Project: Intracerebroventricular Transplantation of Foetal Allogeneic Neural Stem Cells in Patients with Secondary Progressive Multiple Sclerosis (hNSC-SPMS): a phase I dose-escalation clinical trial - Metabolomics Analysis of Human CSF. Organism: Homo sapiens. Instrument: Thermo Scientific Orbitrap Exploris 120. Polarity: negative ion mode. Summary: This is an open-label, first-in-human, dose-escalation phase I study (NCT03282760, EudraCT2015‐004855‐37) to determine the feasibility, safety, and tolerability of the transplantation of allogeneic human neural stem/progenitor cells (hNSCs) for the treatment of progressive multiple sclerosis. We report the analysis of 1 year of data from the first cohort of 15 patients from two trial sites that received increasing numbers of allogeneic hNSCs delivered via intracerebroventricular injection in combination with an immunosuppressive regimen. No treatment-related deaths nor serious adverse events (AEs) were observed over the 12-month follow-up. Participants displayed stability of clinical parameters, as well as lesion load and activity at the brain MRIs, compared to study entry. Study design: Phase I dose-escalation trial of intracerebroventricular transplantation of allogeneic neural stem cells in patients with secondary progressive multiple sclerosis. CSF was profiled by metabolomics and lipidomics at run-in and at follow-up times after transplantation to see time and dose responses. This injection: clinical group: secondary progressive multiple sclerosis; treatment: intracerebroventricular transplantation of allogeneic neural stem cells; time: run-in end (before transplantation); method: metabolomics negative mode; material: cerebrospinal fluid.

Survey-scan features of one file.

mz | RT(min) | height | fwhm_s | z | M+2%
583.0461 | 2.19 | 3.3e5 | 1 | - | -
367.0470 | 2.19 | 1.3e5 | 2 | - | -
495.0490 | 2.19 | 4.3e5 | 1 | - | -
450.0428 | 2.19 | 4.3e5 | 4 | - | -
445.2808 | 2.19 | 3.0e5 | 2 | - | -
409.1362 | 2.19 | 2.8e5 | 2 | - | -
357.1228 | 2.19 | 1.7e5 | 3 | - | -
368.2443 | 2.19 | 1.6e5 | 2 | - | -
66.0098 | 2.19 | 1.6e5 | 2 | - | -
487.0170 | 2.19 | 1.5e5 | 1 | - | -
381.1953 | 2.19 | 1.4e5 | 4 | - | -
359.2625 | 2.19 | 1.3e5 | 3 | - | -
137.8919 | 2.19 | 1.3e5 | 4 | - | -
444.1430 | 2.19 | 9.5e4 | 2 | - | -
509.0643 | 2.20 | 1.2e6 | 1 | 1 | -
255.1966 | 2.20 | 4.0e5 | 2 | - | -
136.8631 | 2.20 | 3.7e5 | 2 | - | -
405.3043 | 2.20 | 3.0e5 | 5 | - | -
670.1755 | 2.20 | 2.7e5 | 4 | - | -
317.0548 | 2.20 | 2.2e5 | 1 | - | -
132.9002 | 2.20 | 1.7e5 | 5 | - | -
519.3907 | 2.20 | 7.9e5 | 4 | 1 | -
893.1560 | 2.20 | 6.8e5 | 7 | 1 | -
803.1060 | 2.20 | 3.7e5 | 5 | - | -
227.1653 | 2.20 | 3.5e5 | 1 | - | -
367.2226 | 2.20 | 3.4e5 | 3 | - | -
253.2172 | 2.20 | 3.1e5 | 4 | - | -
253.1808 | 2.20 | 3.1e5 | 2 | - | -
387.1250 | 2.20 | 2.9e5 | 1 | - | -
361.2781 | 2.20 | 2.9e5 | 4 | - | -
329.2882 | 2.20 | 2.8e5 | 7 | - | -
417.2679 | 2.20 | 2.7e5 | 7 | - | -
655.1592 | 2.20 | 2.6e5 | 6 | 1 | -
896.1542 | 2.20 | 2.5e5 | 4 | 1 | -
821.1164 | 2.20 | 2.3e5 | 7 | - | -
334.1373 | 2.20 | 2.2e5 | 2 | - | -
431.3378 | 2.20 | 2.2e5 | 4 | - | -
479.1180 | 2.20 | 2.1e5 | 4 | - | -
805.1041 | 2.20 | 2.1e5 | 6 | 1 | -
743.1390 | 2.20 | 2.0e5 | 4 | - | -
535.4026 | 2.20 | 1.8e5 | 3 | - | -
357.2466 | 2.20 | 1.7e5 | 4 | - | -
611.3835 | 2.20 | 1.7e5 | 4 | - | -
418.3255 | 2.20 | 1.6e5 | 4 | - | -
269.2487 | 2.20 | 1.5e5 | 4 | - | -
404.2921 | 2.20 | 1.4e5 | 4 | - | -
147.9588 | 2.20 | 1.4e5 | 4 | - | -
450.2967 | 2.20 | 1.4e5 | 3 | - | -
379.2159 | 2.20 | 1.4e5 | 2 | - | -
321.0628 | 2.20 | 1.3e5 | 3 | - | -
585.5284 | 2.20 | 1.1e5 | 3 | - | -
161.0458 | 2.21 | 9.8e5 | 1 | - | -
315.0215 | 2.21 | 2.9e5 | 2 | - | -
446.2418 | 2.21 | 2.4e5 | 7 | - | -
441.0480 | 2.21 | 1.9e5 | 2 | - | -
421.2992 | 2.21 | 1.6e5 | 4 | - | -
179.0564 | 2.21 | 1.5e5 | 3 | - | -
185.1184 | 2.21 | 1.3e5 | 3 | - | -
443.0690 | 2.21 | 1.2e5 | 1 | - | -
823.1144 | 2.21 | 1.1e5 | 4 | - | -
119.0350 | 2.21 | 1.0e5 | 4 | - | -
435.2782 | 2.21 | 9.8e4 | 4 | - | -
313.2385 | 2.21 | 1.0e6 | 1 | - | -
327.2178 | 2.21 | 9.0e5 | 2 | 1 | -
375.0787 | 2.21 | 6.9e5 | 1 | - | -
194.0823 | 2.21 | 5.7e5 | 1 | - | -
390.0932 | 2.21 | 3.8e5 | 1 | - | -
671.1725 | 2.21 | 2.1e5 | 3 | 1 | -
611.3293 | 2.21 | 1.5e5 | 4 | - | -
171.8316 | 2.21 | 1.3e5 | 4 | - | -
353.1998 | 2.22 | 2.6e5 | 4 | - | -
403.3247 | 2.22 | 1.6e5 | 4 | - | -
341.1968 | 2.22 | 1.2e5 | 4 | - | -
146.0346 | 2.22 | 1.1e5 | 4 | - | -
71.0138 | 2.22 | 8.7e4 | 2 | - | -
537.3836 | 2.22 | 8.5e4 | 2 | - | -
311.0629 | 2.22 | 6.7e5 | 1 | - | -
241.1810 | 2.22 | 6.6e5 | 1 | - | -
618.4778 | 2.22 | 4.2e5 | 1 | - | -
116.9725 | 2.22 | 1.7e5 | 3 | - | -
343.2489 | 2.22 | 1.6e5 | 1 | - | -
713.0143 | 2.22 | 1.0e5 | 2 | - | -
391.0194 | 2.23 | 1.3e6 | 1 | 1 | 13
431.0326 | 2.23 | 1.1e6 | 1 | 1 | -
417.3406 | 2.23 | 1.1e6 | 8 | 1 | -
517.0462 | 2.23 | 1.0e6 | 1 | 1 | 46
283.1550 | 2.23 | 8.5e5 | 1 | - | -
136.8917 | 2.23 | 8.0e5 | 6 | - | -
403.2886 | 2.23 | 7.5e5 | 7 | - | -
302.0224 | 2.23 | 5.1e5 | 2 | - | -
544.0653 | 2.23 | 4.7e5 | 1 | - | -
450.0429 | 2.23 | 4.2e5 | 1 | - | -
301.0057 | 2.23 | 4.2e5 | 2 | - | -
451.0402 | 2.23 | 4.1e5 | 1 | - | -
473.3850 | 2.23 | 3.9e5 | 6 | - | -
385.2598 | 2.23 | 3.4e5 | 1 | - | -
279.1965 | 2.23 | 3.2e5 | 2 | - | -
282.9950 | 2.23 | 3.2e5 | 2 | - | -
393.1044 | 2.23 | 2.0e5 | 2 | - | -
381.0294 | 2.23 | 1.9e5 | 3 | - | -
